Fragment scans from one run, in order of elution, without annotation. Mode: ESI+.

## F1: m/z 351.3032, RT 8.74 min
349.182/1.00
199.168/0.31
333.276/0.29
331.308/0.19
235.133/0.19
306.180/0.19
334.289/0.19
242.170/0.18
293.272/0.18
218.151/0.18
319.101/0.18
216.918/0.18
185.155/0.17
143.102/0.17
195.201/0.17
279.159/0.16
200.177/0.16
112.072/0.15
249.147/0.15
172.138/0.15
265.139/0.15
311.297/0.15
171.137/0.14
322.137/0.14
337.147/0.14
349.273/0.14
254.305/0.14
310.170/0.14
151.074/0.14
153.131/0.13
286.046/0.13
329.079/0.13
296.243/0.13
314.210/0.13
93.073/0.12
239.096/0.12

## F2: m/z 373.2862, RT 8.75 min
371.158/1.00
371.252/0.66
211.205/0.58
231.107/0.47
50.937/0.45
269.247/0.45
333.273/0.44
367.427/0.44
251.131/0.42
167.089/0.41
313.209/0.41
291.073/0.39
128.064/0.38
282.271/0.38
165.160/0.37
299.248/0.37
270.058/0.36
314.814/0.36
371.214/0.35
370.827/0.27

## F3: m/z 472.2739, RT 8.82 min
300.141/1.00
251.157/0.52
236.174/0.44
265.161/0.38
365.180/0.27
179.109/0.22
139.135/0.21
95.030/0.21
195.100/0.20
235.167/0.20
244.079/0.20
301.136/0.20
470.308/0.20
182.978/0.19
320.176/0.19
396.279/0.19
313.075/0.19
157.154/0.18
252.171/0.18
469.383/0.18
200.126/0.17
310.240/0.17
350.200/0.17
276.149/0.16
276.721/0.16
245.075/0.16
328.163/0.16
171.121/0.16
187.060/0.16
178.124/0.15
242.158/0.15
442.300/0.15
302.136/0.11

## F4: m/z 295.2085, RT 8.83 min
257.246/1.00
239.236/0.24
275.257/0.11
219.206/0.06
109.099/0.05
173.155/0.05
160.132/0.03
293.246/0.03
86.040/0.03
165.162/0.03
178.220/0.02
201.997/0.02
84.001/0.02
119.024/0.02
285.726/0.02
111.118/0.02
113.132/0.02
117.091/0.02
196.837/0.02
149.024/0.02
233.211/0.02
276.225/0.02
293.158/0.02
149.131/0.02
247.239/0.02
162.138/0.02
255.245/0.02
149.153/0.02
167.138/0.02
185.068/0.02

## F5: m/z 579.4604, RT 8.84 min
301.212/1.00
302.214/0.22
483.346/0.06
576.357/0.04
105.072/0.04
183.115/0.04
298.780/0.04
491.236/0.04
239.175/0.04
299.186/0.04
315.234/0.04
334.100/0.04
421.113/0.04
107.964/0.04
133.101/0.04
334.211/0.04
189.023/0.04
189.990/0.04
207.115/0.04
393.230/0.04
301.130/0.03
293.277/0.03
307.236/0.03
333.259/0.03
515.250/0.03
536.572/0.03
573.820/0.03
259.097/0.03
319.186/0.03
294.079/0.03
303.225/0.03
250.170/0.03
313.269/0.03
321.206/0.03
359.293/0.03
279.223/0.03

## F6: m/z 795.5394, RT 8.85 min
481.299/1.00
793.503/0.78
277.136/0.76
179.069/0.73
297.175/0.67
298.185/0.66
443.278/0.63
331.187/0.62
313.174/0.60
793.456/0.60
450.309/0.56
245.151/0.54
284.050/0.49
351.282/0.49
196.982/0.47
398.250/0.47
510.256/0.47
717.497/0.47
792.450/0.47
415.260/0.47
357.236/0.45
463.287/0.45
611.405/0.43
331.224/0.42
457.293/0.41
467.357/0.40
617.412/0.40
269.162/0.40
311.200/0.40
317.117/0.40
643.413/0.40
174.102/0.39
133.988/0.38
411.263/0.38
191.105/0.37
381.242/0.37

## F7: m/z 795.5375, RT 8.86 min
229.118/1.00
793.475/0.87
243.135/0.70
301.213/0.67
717.463/0.57
465.294/0.48
382.245/0.47
409.290/0.44
481.288/0.42
177.085/0.39
464.269/0.39
161.055/0.39
217.114/0.38
160.084/0.36
415.232/0.36
239.095/0.35
231.133/0.34
329.212/0.34
411.291/0.34
778.834/0.34
647.424/0.33
792.471/0.33
351.282/0.32
527.294/0.30
511.328/0.29
247.095/0.28
293.134/0.28
391.173/0.28
716.497/0.28
313.254/0.28
445.298/0.28
265.136/0.27
449.303/0.27
191.098/0.26
203.107/0.26
331.190/0.26

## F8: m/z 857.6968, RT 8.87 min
301.211/1.00
302.214/0.26
315.185/0.10
317.153/0.10
151.057/0.10
303.213/0.10
531.289/0.10
565.299/0.10
193.094/0.10
215.104/0.10
423.321/0.10
184.078/0.09
204.087/0.09
324.191/0.09
604.190/0.09
245.035/0.09
344.152/0.09
440.247/0.09
185.889/0.09
425.269/0.09
187.101/0.09
463.279/0.09
654.324/0.09
331.148/0.08
177.048/0.08
789.434/0.08
391.240/0.08
657.380/0.08
319.230/0.08
579.340/0.08
168.019/0.08
247.211/0.08
265.113/0.08
330.203/0.08
653.331/0.08
721.433/0.08

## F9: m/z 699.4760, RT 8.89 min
697.428/1.00
654.408/0.47
659.281/0.47
615.394/0.45
515.296/0.41
461.254/0.39
570.313/0.39
597.337/0.36
591.369/0.35
573.346/0.32
463.269/0.32
502.330/0.32
653.401/0.31
447.304/0.31
696.426/0.31
335.200/0.30
682.433/0.30
613.355/0.29
663.417/0.29
267.122/0.29
473.249/0.28
224.925/0.27
444.291/0.27
294.226/0.26
293.143/0.26
324.719/0.25
516.313/0.25
322.177/0.25
378.686/0.25
444.320/0.25
694.666/0.25
251.084/0.24
303.207/0.24
532.395/0.24
611.369/0.24
313.139/0.23

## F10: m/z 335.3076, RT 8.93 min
333.268/1.00
295.191/0.80
314.228/0.70
333.229/0.63
252.818/0.62
155.107/0.59
276.718/0.59
294.235/0.59
313.202/0.59
278.246/0.57
332.275/0.56
108.045/0.54
116.055/0.54
264.222/0.54
100.863/0.52
134.145/0.52
215.057/0.49
257.252/0.48
272.861/0.48
177.164/0.47
300.889/0.47
239.234/0.45
263.278/0.44
99.082/0.43
220.940/0.43
90.988/0.42
191.135/0.41
313.248/0.41
326.859/0.41
289.133/0.34
333.331/0.30

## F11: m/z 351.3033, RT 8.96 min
303.267/1.00
349.186/0.53
293.286/0.41
302.256/0.35
304.270/0.35
100.077/0.20
189.124/0.19
149.094/0.18
292.304/0.15
231.171/0.15
349.225/0.15
335.281/0.13
107.089/0.11
333.273/0.11
339.765/0.11
233.130/0.11
167.128/0.10
119.047/0.10
146.024/0.10
331.300/0.10
149.137/0.09
159.114/0.09
175.154/0.09
246.191/0.09
348.257/0.09
165.157/0.09
193.130/0.09
294.284/0.09
127.893/0.09
312.369/0.09
291.231/0.09
332.279/0.09
341.190/0.09
179.173/0.08
282.312/0.08
331.268/0.08

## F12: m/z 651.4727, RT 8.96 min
649.430/1.00
336.295/0.90
335.290/0.65
503.297/0.50
407.240/0.49
488.435/0.45
488.934/0.45
211.054/0.42
223.133/0.39
504.294/0.38
307.146/0.34
311.144/0.34
458.946/0.33
253.097/0.32
253.123/0.32
298.130/0.32
419.236/0.31
334.167/0.30
240.094/0.30
496.437/0.29
329.658/0.28
351.259/0.28
399.718/0.28
553.314/0.27
185.133/0.27
496.941/0.26
227.053/0.26
318.174/0.26
203.145/0.25
229.112/0.25
393.294/0.25
507.337/0.25
186.136/0.25
475.282/0.25
223.055/0.24
302.223/0.24

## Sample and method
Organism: Cyanobacteria
Mass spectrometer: maXis
Preparation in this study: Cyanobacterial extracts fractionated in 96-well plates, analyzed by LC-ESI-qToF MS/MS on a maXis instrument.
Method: LC-ESI-qToF MS/MS, maXis
Title: Cyanobacteria
